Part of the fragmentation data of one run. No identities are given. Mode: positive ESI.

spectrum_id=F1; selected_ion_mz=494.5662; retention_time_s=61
|m/e|RelativeIntensity|
|---|---|
|494.565|999|
|492.383|9|
|492.250|11|
|491.300|11|
|452.480|30|
|437.256|11|
|362.926|19|
|271.318|12|
|270.312|16|
|242.278|11|
|226.952|109|
|158.966|24|
|123.117|10|
|122.099|9|

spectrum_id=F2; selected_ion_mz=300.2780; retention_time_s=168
|m/e|RelativeIntensity|
|---|---|
|300.278|999|
|264.232|105|
|257.249|90|
|255.113|72|
|221.106|99|
|220.101|75|
|209.152|114|
|188.943|74|
|179.972|72|
|162.974|123|
|148.072|80|
|146.071|75|
|140.142|85|
|97.099|74|

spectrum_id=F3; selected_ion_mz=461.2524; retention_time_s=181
|m/e|RelativeIntensity|
|---|---|
|461.254|999|
|459.281|48|
|430.291|43|
|422.110|40|
|418.293|36|
|417.154|36|
|385.093|36|
|356.143|36|
|279.121|38|
|255.111|45|
|229.132|48|
|183.085|64|
|133.083|43|
|125.060|39|

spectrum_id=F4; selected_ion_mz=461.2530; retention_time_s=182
|m/e|RelativeIntensity|
|---|---|
|461.251|999|
|459.228|155|
|459.178|80|
|428.144|64|
|421.315|62|
|385.094|141|
|383.100|129|
|348.188|64|
|333.171|98|
|313.166|62|
|244.117|61|
|229.126|85|
|195.204|65|
|159.120|60|

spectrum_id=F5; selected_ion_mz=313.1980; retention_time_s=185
|m/e|RelativeIntensity|
|---|---|
|313.198|999|
|311.177|93|
|297.182|115|
|296.945|59|
|279.160|84|
|277.141|80|
|271.150|72|
|257.097|70|
|237.116|77|
|237.077|87|
|209.131|62|
|189.126|84|
|138.089|62|
|82.895|61|

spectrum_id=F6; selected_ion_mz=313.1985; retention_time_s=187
|m/e|RelativeIntensity|
|---|---|
|313.199|999|
|311.214|62|
|294.218|61|
|293.218|85|
|293.140|55|
|270.171|51|
|254.094|49|
|249.068|46|
|237.107|58|
|220.117|48|
|211.145|47|
|210.007|46|
|157.121|51|
|152.014|46|

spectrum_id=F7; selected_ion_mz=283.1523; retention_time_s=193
|m/e|RelativeIntensity|
|---|---|
|283.155|138|
|258.079|82|
|240.069|87|
|221.118|98|
|216.119|72|
|205.118|107|
|204.109|167|
|203.103|999|
|200.064|67|
|187.114|87|
|181.119|73|
|161.095|67|
|121.105|148|
|112.049|77|

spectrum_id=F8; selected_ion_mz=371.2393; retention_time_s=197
|m/e|RelativeIntensity|
|---|---|
|371.240|999|
|369.250|80|
|369.170|110|
|335.212|91|
|334.670|72|
|309.038|80|
|231.095|83|
|229.123|158|
|223.112|80|
|220.193|63|
|191.064|93|
|157.103|63|
|148.074|69|
|121.104|77|

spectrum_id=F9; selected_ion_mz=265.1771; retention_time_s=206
|m/e|RelativeIntensity|
|---|---|
|265.176|999|
|263.157|115|
|249.146|89|
|248.177|103|
|247.166|123|
|225.045|80|
|224.977|81|
|209.056|90|
|193.133|83|
|191.069|90|
|173.139|84|
|161.940|76|
|142.100|76|
|121.068|78|

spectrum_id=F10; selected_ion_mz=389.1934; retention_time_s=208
|m/e|RelativeIntensity|
|---|---|
|389.194|427|
|355.185|223|
|344.156|131|
|343.152|535|
|285.144|408|
|245.113|376|
|245.075|122|
|231.098|450|
|229.122|122|
|205.087|126|
|192.071|192|
|191.069|999|
|175.072|145|
|165.052|122|

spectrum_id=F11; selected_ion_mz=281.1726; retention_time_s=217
|m/e|RelativeIntensity|
|---|---|
|281.173|835|
|279.193|113|
|265.178|137|
|263.162|166|
|240.984|65|
|240.196|101|
|223.172|108|
|221.115|77|
|208.103|65|
|207.099|328|
|195.100|83|
|167.101|65|
|166.098|296|
|121.062|999|

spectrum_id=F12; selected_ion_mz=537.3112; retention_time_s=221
|m/e|RelativeIntensity|
|---|---|
|535.278|65|
|451.232|53|
|315.149|62|
|297.137|68|
|295.109|69|
|282.175|155|
|281.172|999|
|279.126|136|
|263.163|70|
|207.098|394|
|201.124|51|
|196.990|51|
|192.113|61|
|121.061|63|

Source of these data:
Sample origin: Cyanobacteria
MS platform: maXis
Preparation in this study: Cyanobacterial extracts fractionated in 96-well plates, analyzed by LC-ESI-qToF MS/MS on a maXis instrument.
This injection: method: LC-ESI-qToF MS/MS, maXis
Dataset: Cyanobacteria
